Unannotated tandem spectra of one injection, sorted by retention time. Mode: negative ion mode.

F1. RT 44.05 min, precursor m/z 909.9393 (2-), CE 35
879.057 999
832.505 357
891.816 214
887.986 198
886.064 161
884.055 88
864.393 75
783.513 73
810.629 57
862.098 50
895.288 39
901.264 34
854.947 34
870.196 32
819.847 25

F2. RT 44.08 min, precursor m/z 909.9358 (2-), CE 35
878.994 999
832.439 149
892.174 139
810.375 130
886.007 124
887.803 113
883.937 108
870.141 92
891.444 67
827.586 64
761.655 30
893.316 28
848.996 26
897.448 22
862.630 22
802.430 21
866.746 21
859.951 20
783.617 20

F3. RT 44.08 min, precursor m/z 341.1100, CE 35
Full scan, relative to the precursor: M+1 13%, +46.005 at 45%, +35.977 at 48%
178.979 999
294.931 312
142.918 268
119.007 252
112.947 223
161.053 204
297.137 167
322.831 164
303.069 135
131.086 112
234.986 43
148.813 41
305.284 34
163.056 34
267.264 32
254.101 32
324.404 30
203.018 27
205.051 23
281.038 23

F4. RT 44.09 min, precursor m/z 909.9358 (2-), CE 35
879.188 999
832.689 254
892.216 233
888.345 142
884.436 110
886.245 99
810.551 93
880.168 72
901.057 48
862.284 47
864.198 39
870.514 30
895.165 28
793.921 25
823.942 21

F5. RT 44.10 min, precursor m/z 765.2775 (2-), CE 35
747.522 999
756.302 452
756.950 106
1105.405 37
437.237 33
407.251 32
1106.289 27
665.810 24

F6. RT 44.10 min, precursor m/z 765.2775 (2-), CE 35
756.489 999
747.538 932
748.372 279
757.502 57
1105.478 44
437.495 44
407.247 33
552.308 30
656.995 24
1058.266 22

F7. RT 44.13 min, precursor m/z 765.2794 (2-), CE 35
756.294 999
748.069 841
747.353 588
756.927 398
407.312 75
743.192 61
552.938 35
757.552 31
1057.284 31
977.079 26
1106.468 24
1105.651 23
1088.360 22
1059.669 22

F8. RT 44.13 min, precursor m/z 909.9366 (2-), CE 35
879.034 999
832.502 149
892.110 122
810.523 121
888.026 120
884.219 79
827.797 48
863.674 38
885.934 35
874.951 35
870.174 32
882.988 29
895.277 28
817.319 26
761.786 21
815.351 20

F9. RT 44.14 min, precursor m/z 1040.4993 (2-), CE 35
1009.766 999
1018.732 634
1022.655 554
1001.078 117
1000.472 77
1550.447 60
936.550 57
967.371 46
958.299 44
1893.225 43
976.669 42
486.220 38
1013.630 37
1578.808 34
1516.992 33
845.658 33
1594.925 31
950.006 27
909.678 26
1918.674 25
1532.658 24
1937.755 22

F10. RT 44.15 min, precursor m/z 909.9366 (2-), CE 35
879.211 999
832.497 225
892.133 148
886.286 143
888.604 89
870.345 76
901.159 68
883.927 62
884.709 52
862.430 28
783.991 27
873.549 26
880.056 26
893.870 25

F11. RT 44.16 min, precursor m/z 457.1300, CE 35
439.251 999
355.116 637
413.332 566
395.047 443
440.063 332
421.175 314
327.197 295
428.416 253
149.074 211
307.209 193
384.163 188
437.304 149
426.345 149
365.130 136
142.890 136
414.319 133
316.119 116
397.025 114
429.356 113
326.196 109
403.424 109
411.155 99

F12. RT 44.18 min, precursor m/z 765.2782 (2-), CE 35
756.529 999
747.608 865
748.431 112
407.126 69
757.457 49
1058.123 39
1087.434 29
1105.392 29
674.843 26
552.420 26
1106.416 24
437.301 22

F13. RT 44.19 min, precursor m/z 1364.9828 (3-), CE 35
1346.731 999
1712.139 837
1342.617 779
1309.635 642
1348.575 594
1702.982 485
1525.770 434
1420.640 419
1517.022 385
1318.677 384
1344.776 280
1336.874 252
1421.508 246
1517.681 237
1303.991 227
603.382 226
1703.803 223
1333.547 176
1721.095 174
1526.744 165
1315.725 141
1318.004 138

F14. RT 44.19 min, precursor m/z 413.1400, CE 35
369.417 999
377.204 944
351.074 613
367.258 591
125.060 588
269.271 491
311.242 441
395.260 440
370.026 386
185.819 326
353.405 302
378.214 251
319.162 236
206.171 230
225.210 222
332.181 192
376.012 191
246.104 180
320.754 179
251.894 171
250.162 157
286.138 147

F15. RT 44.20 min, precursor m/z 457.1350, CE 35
148.939 999
439.014 829
411.044 819
355.104 769
413.290 385
419.148 307
385.324 285
369.105 276
321.162 260
421.937 255
299.041 242
409.038 242
277.158 235
442.063 224
421.105 217
402.926 212
165.814 211
295.010 180
361.344 166
395.041 160
345.304 142
229.883 136

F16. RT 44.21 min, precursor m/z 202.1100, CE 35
158.085 999
130.082 370
113.973 89
184.039 60

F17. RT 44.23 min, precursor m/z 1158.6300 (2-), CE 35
1140.340 999
1083.891 385
1131.175 206
1074.765 107
1092.513 92
1131.797 60
1118.321 57
1093.246 43
1127.218 30
1103.280 28

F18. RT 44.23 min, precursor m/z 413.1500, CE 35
311.035 999
395.181 690
269.151 581
367.139 576
351.004 543
125.129 508
285.263 179
325.257 175
368.679 162
369.354 159
143.019 131
283.050 117
289.739 111
377.250 110
250.949 104
396.378 100
242.867 96
340.313 87
370.220 83
288.075 82
375.131 78
341.688 68

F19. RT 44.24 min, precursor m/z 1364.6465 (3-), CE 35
1946.452 999
1346.578 728
1348.647 700
1342.804 689
1712.335 664
1517.010 658
1309.814 577
1703.103 545
1318.176 342
1420.666 341
1303.799 298
603.430 293
1421.683 250
1341.051 237
1336.565 232
1526.042 199
1327.379 198
1141.220 196
1338.911 173
1347.290 172
1703.914 146
1315.773 127

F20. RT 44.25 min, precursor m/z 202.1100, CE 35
158.102 999
130.017 408
114.126 73
140.056 65
183.997 58
86.086 20

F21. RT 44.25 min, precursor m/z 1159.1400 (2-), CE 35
1140.404 999
1141.171 235
1083.939 187
1092.940 135
1131.343 119
1132.017 63
1034.977 41
1074.961 41
1084.757 27
1127.273 20

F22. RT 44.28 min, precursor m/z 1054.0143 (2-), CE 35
1035.957 999
1036.636 165
1027.158 147
1021.020 68
1013.976 58
1023.093 50
942.447 41
1111.518 34
1030.043 30
912.539 28
996.397 28
1011.986 27
981.465 27
1005.451 25
1067.678 25

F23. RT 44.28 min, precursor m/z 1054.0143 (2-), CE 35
1036.690 999
1036.012 888
1027.405 175
1028.179 117
1023.309 111
1021.331 92
701.317 77
1030.084 57
1013.953 49
1014.831 49
942.526 46
987.429 39
996.626 34
1018.656 31
1005.316 26
621.516 25
1030.918 23
1032.036 22
1486.910 22
1006.065 21
999.179 21
1003.597 21

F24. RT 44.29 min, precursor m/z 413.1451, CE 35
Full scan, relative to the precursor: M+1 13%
125.038 999
351.148 890
310.904 837
369.031 837
378.254 616
142.963 580
395.088 515
269.225 453
339.133 214
367.386 211
366.353 203
365.079 157
283.352 153
181.143 138
370.329 126
272.168 120
209.072 109
137.039 108
304.313 106
397.253 97
377.216 94
317.139 90

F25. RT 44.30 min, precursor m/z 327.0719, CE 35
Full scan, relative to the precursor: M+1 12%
128.910 999
197.055 699
309.210 279
283.151 144
312.266 143
291.099 104
311.136 99
176.063 80
135.028 66
161.943 54
284.161 49
177.071 44
160.978 44
268.229 35
217.042 35
175.129 32
136.040 32
254.817 31
281.225 31
269.279 26
189.881 23
299.311 21

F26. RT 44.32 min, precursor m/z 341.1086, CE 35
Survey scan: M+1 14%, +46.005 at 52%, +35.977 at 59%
179.027 999
113.005 249
160.913 226
142.958 188
118.996 160
281.058 106
130.828 66
100.915 65
297.045 53
124.844 46
323.084 42
148.913 42
296.302 42
305.054 37
294.994 31
302.948 30
209.090 23
313.301 23
298.166 21
243.200 21

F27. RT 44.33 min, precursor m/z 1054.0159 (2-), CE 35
1036.612 999
1035.989 852
1027.299 182
1023.324 111
1021.271 77
1014.056 67
1014.725 59
1028.047 59
1030.265 54
1111.374 44
942.444 36
1067.565 33
987.719 29
701.339 27
1005.117 25
943.618 24
912.428 23

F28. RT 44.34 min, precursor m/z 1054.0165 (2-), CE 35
1036.109 999
1026.952 89
1027.604 83
1014.139 71
1023.081 63
1020.990 43
1005.459 40
1945.400 32
912.454 31
1032.075 31
701.257 30
1111.544 28
1030.117 28
942.512 28
671.343 25
1039.047 22

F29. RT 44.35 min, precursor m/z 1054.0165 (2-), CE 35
1036.406 999
1037.123 354
1028.230 168
1027.347 69
1014.506 50
1023.802 48
1021.353 43
1030.337 35
1032.531 28
701.254 28
1005.782 23
942.420 22

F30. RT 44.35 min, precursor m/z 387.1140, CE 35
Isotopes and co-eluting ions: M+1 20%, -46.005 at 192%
341.184 999
369.251 234
351.140 83
368.451 66
370.129 53
160.997 51
351.997 46
350.080 33
257.133 28
214.827 24
343.347 24
332.058 21
291.157 20

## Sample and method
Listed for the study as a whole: food metagenome, blank sample
MS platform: LTQ-FT (Thermo Fisher Scientific)
Run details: organism: food metagenome; food: Pork sausage Vienna
Study: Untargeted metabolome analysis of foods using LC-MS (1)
